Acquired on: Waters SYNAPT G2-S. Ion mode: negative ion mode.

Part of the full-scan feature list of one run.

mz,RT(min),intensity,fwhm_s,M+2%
1029.574,6.44,1.1e5,4,21
1119.543,6.44,1.1e4,7,28
1187.529,6.44,4.9e3,9,25
514.284,6.46,1.3e7,5,7
515.233,6.46,1.5e4,9,-
515.201,6.46,1.3e4,5,-
515.103,6.46,9.7e3,6,-
515.157,6.46,8.1e3,7,-
644.242,6.46,4.5e3,9,9
514.771,6.46,4.4e3,4,-
514.704,6.46,4.2e3,10,-
304.062,6.49,5.2e3,4,-
512.268,6.52,2.1e6,4,-
580.256,6.52,1.2e5,5,-
1047.525,6.52,2.8e4,4,39
648.243,6.52,1.6e4,5,-
716.230,6.52,9.9e3,5,17
784.217,6.52,5.7e3,8,-
1115.512,6.52,5.1e3,4,48
498.290,6.58,5.8e4,6,-
566.276,6.58,6.4e3,4,5
253.051,6.66,1.4e4,4,4
174.956,6.71,5.6e3,22,-
496.274,6.72,2.5e4,4,-
367.213,6.72,6.0e3,4,-
112.986,6.72,5.1e3,18,-
564.261,6.72,4.3e3,4,-
544.295,6.76,3.6e4,5,-
566.276,6.80,4.7e4,4,-
498.289,6.82,6.0e5,4,-
633.408,6.82,1.5e4,6,6
1035.560,6.82,8.4e3,3,-
501.291,6.82,5.4e3,5,-
582.271,6.84,1.5e5,6,8
496.273,6.84,1.4e4,4,-
484.274,6.84,1.2e4,4,7
291.090,6.84,7.5e3,5,-
515.228,6.84,6.3e3,6,-
651.261,6.84,6.2e3,7,-
1051.556,6.86,3.3e5,4,21
